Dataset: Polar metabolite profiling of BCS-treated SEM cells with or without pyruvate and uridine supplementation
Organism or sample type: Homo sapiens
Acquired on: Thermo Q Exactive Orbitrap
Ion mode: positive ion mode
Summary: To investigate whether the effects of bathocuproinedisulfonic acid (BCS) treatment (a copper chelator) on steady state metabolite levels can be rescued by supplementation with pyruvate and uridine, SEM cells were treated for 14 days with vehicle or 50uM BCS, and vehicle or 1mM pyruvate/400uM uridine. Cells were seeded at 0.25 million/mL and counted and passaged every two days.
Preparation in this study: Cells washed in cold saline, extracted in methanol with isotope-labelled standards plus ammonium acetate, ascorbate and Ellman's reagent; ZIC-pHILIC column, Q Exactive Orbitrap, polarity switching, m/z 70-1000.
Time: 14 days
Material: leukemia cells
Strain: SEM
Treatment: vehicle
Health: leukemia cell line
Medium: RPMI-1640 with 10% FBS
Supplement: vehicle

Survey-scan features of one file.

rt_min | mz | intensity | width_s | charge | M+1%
12.12 | 479.979 | 4.1e4 | 38 | - | -
12.15 | 417.968 | 2.3e5 | 17 | - | -
12.15 | 370.095 | 1.4e5 | 11 | - | -
12.15 | 439.937 | 1.2e5 | 17 | - | -
12.15 | 416.984 | 1.2e5 | 34 | - | -
12.15 | 261.993 | 7.6e4 | 12 | - | -
12.15 | 375.051 | 6.5e4 | 12 | - | -
12.15 | 307.076 | 4.5e4 | 8 | - | -
12.15 | 439.950 | 4.0e4 | 17 | - | -
12.17 | 709.927 | 3.0e5 | 44 | - | -
12.17 | 310.007 | 9.6e4 | 11 | - | -
12.17 | 705.932 | 7.7e4 | 37 | - | -
12.17 | 292.981 | 5.3e4 | 11 | - | -
12.17 | 698.964 | 4.2e4 | 9 | - | -
12.17 | 585.118 | 3.9e4 | 35 | - | -
12.20 | 297.055 | 1.3e5 | 14 | - | -
12.20 | 256.029 | 1.2e5 | 12 | - | -
12.20 | 621.187 | 6.4e4 | 15 | - | -
12.20 | 710.643 | 4.8e4 | 15 | - | -
12.20 | 372.033 | 4.0e4 | 20 | - | -
12.20 | 264.071 | 3.9e4 | 11 | - | -
12.22 | 236.997 | 7.3e4 | 15 | - | -
12.25 | 215.016 | 5.0e5 | 12 | 1 | 7
12.25 | 435.977 | 5.5e4 | 17 | - | -
12.25 | 455.021 | 5.3e4 | 23 | - | -
12.25 | 230.989 | 5.3e4 | 8 | - | -
12.25 | 341.001 | 4.6e4 | 24 | - | -
12.25 | 830.502 | 4.5e4 | 31 | - | -
12.27 | 705.788 | 4.4e4 | 28 | - | -
12.30 | 710.071 | 2.8e5 | 44 | - | -
12.30 | 828.083 | 2.2e5 | 24 | - | -
12.30 | 234.076 | 2.0e5 | 23 | - | -
12.30 | 706.075 | 1.4e5 | 15 | - | -
12.30 | 176.139 | 1.1e5 | 21 | - | -
12.30 | 823.421 | 6.4e4 | 21 | 2 | 89
12.30 | 830.751 | 4.7e4 | 54 | - | -
12.30 | 210.100 | 4.7e4 | 97 | - | -
12.30 | 232.042 | 4.7e4 | 26 | - | -
12.30 | 152.056 | 4.5e4 | 51 | - | -
12.30 | 250.050 | 4.1e4 | 23 | - | -
12.32 | 710.214 | 2.5e5 | 44 | - | -
12.32 | 710.357 | 1.6e5 | 32 | - | -
12.32 | 345.048 | 1.4e5 | 20 | 1 | 29
12.32 | 606.082 | 9.9e4 | 12 | - | -
12.32 | 993.298 | 9.5e4 | 24 | - | -
12.32 | 827.749 | 7.3e4 | 23 | - | -
12.32 | 828.751 | 6.5e4 | 21 | - | -
12.32 | 385.045 | 4.5e4 | 14 | - | -
12.32 | 993.098 | 4.4e4 | 34 | - | -
12.35 | 828.417 | 1.5e5 | 44 | - | -
12.35 | 259.938 | 8.9e4 | 21 | - | -
12.35 | 464.938 | 6.1e4 | 26 | - | -
12.35 | 706.505 | 5.5e4 | 66 | - | -
12.35 | 322.032 | 4.7e4 | 24 | - | -
12.37 | 709.784 | 2.0e5 | 48 | - | -
12.37 | 827.916 | 1.9e5 | 18 | 3 | 111
12.37 | 304.022 | 1.7e5 | 20 | 1 | 21
12.37 | 319.999 | 1.6e5 | 21 | - | -
12.37 | 271.005 | 1.1e5 | 11 | - | -
12.37 | 710.500 | 9.1e4 | 52 | - | -
12.37 | 284.990 | 9.1e4 | 23 | - | -
12.37 | 278.973 | 8.6e4 | 21 | - | -
12.37 | 383.020 | 7.5e4 | 17 | - | -
12.37 | 286.979 | 6.9e4 | 12 | - | -
12.37 | 994.101 | 6.3e4 | 18 | - | -
12.37 | 621.563 | 6.3e4 | 26 | - | -
12.40 | 243.964 | 4.8e5 | 23 | 1 | 8
12.40 | 505.957 | 3.3e5 | 17 | - | -
12.40 | 189.159 | 2.7e5 | 17 | 1 | 10
12.40 | 507.960 | 5.7e4 | 18 | - | -
12.40 | 546.986 | 5.6e4 | 17 | - | -
12.40 | 266.050 | 5.1e4 | 11 | - | -
12.40 | 240.142 | 5.0e4 | 200 | - | -
12.40 | 499.949 | 4.9e4 | 18 | - | -
12.43 | 993.499 | 1.2e5 | 32 | - | -
12.43 | 993.900 | 1.2e5 | 23 | - | -
12.43 | 706.219 | 1.1e5 | 67 | - | -
12.43 | 823.757 | 7.9e4 | 21 | - | -
12.43 | 527.939 | 6.8e4 | 18 | - | -
12.43 | 292.987 | 5.6e4 | 14 | - | -
12.43 | 994.301 | 5.1e4 | 40 | - | -
12.43 | 193.133 | 4.4e4 | 373 | - | -
12.45 | 993.699 | 1.1e5 | 35 | - | -
12.45 | 828.584 | 1.1e5 | 41 | - | -
12.45 | 361.038 | 8.9e4 | 17 | - | -
12.45 | 400.086 | 6.7e4 | 12 | - | -
12.45 | 823.589 | 6.0e4 | 32 | - | -
12.45 | 378.064 | 4.9e4 | 15 | - | -
12.50 | 328.073 | 5.0e5 | 11 | 1 | 11
12.50 | 263.086 | 1.5e5 | 11 | - | -
12.50 | 344.047 | 1.0e5 | 9 | - | -
12.50 | 112.050 | 5.3e4 | 35 | - | -
12.50 | 191.139 | 3.9e4 | 18 | - | -
12.53 | 218.987 | 7.6e4 | 14 | - | -
12.53 | 375.051 | 4.0e4 | 8 | - | -
12.55 | 115.086 | 2.5e5 | 18 | - | -
12.55 | 70.065 | 6.5e4 | 18 | - | -
12.55 | 277.199 | 4.0e4 | 436 | - | -
12.58 | 402.085 | 9.4e4 | 14 | - | -
12.58 | 407.041 | 6.5e4 | 14 | - | -
12.58 | 370.095 | 4.8e4 | 12 | - | -
12.60 | 407.983 | 7.1e4 | 23 | - | -
12.63 | 830.585 | 5.1e4 | 35 | - | -
12.66 | 369.247 | 1.4e5 | 18 | 1 | 18
12.66 | 536.005 | 6.3e4 | 20 | - | -
12.66 | 209.153 | 4.4e4 | 439 | - | -
12.71 | 424.100 | 9.3e4 | 9 | - | -
12.71 | 256.175 | 6.1e4 | 465 | - | -
12.71 | 453.953 | 3.9e4 | 34 | - | -
12.84 | 446.092 | 6.0e4 | 14 | - | -
12.84 | 261.992 | 5.9e4 | 19 | - | -
12.86 | 161.128 | 4.6e5 | 17 | 1 | 7
12.86 | 144.102 | 1.8e5 | 20 | - | -
12.86 | 830.502 | 4.1e4 | 25 | - | -
12.89 | 705.932 | 5.3e4 | 31 | - | -
12.94 | 584.135 | 8.1e4 | 26 | - | -
12.99 | 526.996 | 7.1e4 | 19 | - | -
13.02 | 548.965 | 6.4e4 | 17 | - | -
13.02 | 405.007 | 6.0e4 | 12 | - | -
13.02 | 598.065 | 5.9e4 | 11 | - | -
13.02 | 562.990 | 4.5e4 | 17 | - | -
13.02 | 175.144 | 4.4e4 | 25 | - | -
13.04 | 523.996 | 5.0e5 | 20 | 1 | 11
13.04 | 545.964 | 1.9e5 | 22 | 1 | 28
13.04 | 586.991 | 6.0e4 | 19 | - | -
13.07 | 563.973 | 7.7e4 | 23 | 1 | 30
13.07 | 567.942 | 3.8e4 | 31 | - | -
13.09 | 347.070 | 3.8e4 | 11 | - | -
13.12 | 368.080 | 4.0e4 | 14 | - | -
13.12 | 405.967 | 3.9e4 | 16 | - | -
13.15 | 366.064 | 5.9e4 | 16 | - | -
13.17 | 101.071 | 2.1e5 | 62 | - | -
13.20 | 499.001 | 5.1e4 | 33 | - | -
13.25 | 127.061 | 1.2e5 | 153 | - | -
13.25 | 152.056 | 5.8e4 | 53 | - | -
13.25 | 499.985 | 4.8e4 | 23 | - | -
13.30 | 830.585 | 4.0e4 | 12 | - | -
13.48 | 142.948 | 4.1e4 | 83 | - | -
13.51 | 988.815 | 4.2e4 | 9 | - | -
13.56 | 988.639 | 5.4e4 | 11 | - | -
13.56 | 988.699 | 4.6e4 | 19 | - | -
13.59 | 199.090 | 7.5e4 | 22 | - | -
13.59 | 734.976 | 4.5e4 | 22 | - | -
13.61 | 177.108 | 4.5e4 | 20 | - | -
13.64 | 246.180 | 1.8e5 | 19 | - | -
13.66 | 347.070 | 1.0e5 | 11 | - | -
13.66 | 988.581 | 5.6e4 | 19 | - | -
13.66 | 367.041 | 4.7e4 | 11 | - | -
13.69 | 154.123 | 2.3e5 | 17 | - | -
13.69 | 90.094 | 1.1e5 | 15 | - | -
13.69 | 468.180 | 6.0e4 | 8 | - | -
13.69 | 84.080 | 5.7e4 | 23 | - | -
13.71 | 276.070 | 2.2e5 | 11 | - | -
13.71 | 476.194 | 2.0e5 | 9 | - | -
13.71 | 136.100 | 1.1e5 | 15 | - | -
13.71 | 258.060 | 1.1e5 | 9 | - | -
13.71 | 212.055 | 1.0e5 | 11 | - | -
13.71 | 555.142 | 9.7e4 | 9 | - | -
13.71 | 687.103 | 9.6e4 | 9 | - | -
13.71 | 385.070 | 9.4e4 | 14 | - | -
13.71 | 154.130 | 6.0e4 | 17 | - | -
13.71 | 706.074 | 5.3e4 | 8 | - | -
13.71 | 422.034 | 5.0e4 | 11 | - | -
13.71 | 401.047 | 4.5e4 | 12 | - | -
13.71 | 407.052 | 4.4e4 | 14 | - | -
13.71 | 380.127 | 4.2e4 | 9 | - | -
13.71 | 681.089 | 4.1e4 | 6 | - | -
13.74 | 366.038 | 3.3e5 | 14 | - | -
13.74 | 286.054 | 1.9e5 | 11 | - | -
13.74 | 194.044 | 1.5e5 | 11 | - | -
13.74 | 388.020 | 9.0e4 | 14 | - | -
13.74 | 536.007 | 6.8e4 | 23 | - | -
13.74 | 382.013 | 6.6e4 | 12 | - | -
13.74 | 464.002 | 5.6e4 | 11 | - | -
13.74 | 240.049 | 4.1e4 | 9 | - | -
13.82 | 540.947 | 5.0e4 | 22 | - | -
13.87 | 779.327 | 6.7e4 | 31 | - | -
13.92 | 221.002 | 5.6e4 | 20 | - | -
13.92 | 779.874 | 4.2e4 | 16 | - | -
13.97 | 779.601 | 1.2e5 | 11 | - | -
14.00 | 779.783 | 9.5e4 | 9 | - | -
14.00 | 714.386 | 5.8e4 | 22 | 3 | 152
14.00 | 714.970 | 5.6e4 | 11 | - | -
14.00 | 261.241 | 4.3e4 | 365 | - | -
14.00 | 857.561 | 4.0e4 | 17 | - | -
14.00 | 197.117 | 3.9e4 | 392 | - | -
14.02 | 779.510 | 8.4e4 | 23 | - | -
14.02 | 779.420 | 8.3e4 | 19 | - | -
14.02 | 537.165 | 4.3e4 | 442 | - | -
14.05 | 73.064 | 5.1e4 | 17 | - | -
14.07 | 185.118 | 1.5e5 | 9 | - | -
14.07 | 714.636 | 1.2e5 | 22 | - | -
14.07 | 714.804 | 9.9e4 | 17 | - | -
14.07 | 175.180 | 8.7e4 | 29 | - | -
14.07 | 714.887 | 7.5e4 | 25 | - | -
14.07 | 75.075 | 6.5e4 | 9 | - | -
14.07 | 621.187 | 5.3e4 | 11 | - | -
14.07 | 175.103 | 4.6e4 | 18 | - | -
14.10 | 70.065 | 1.7e5 | 11 | - | -
14.10 | 229.090 | 7.8e4 | 17 | - | -
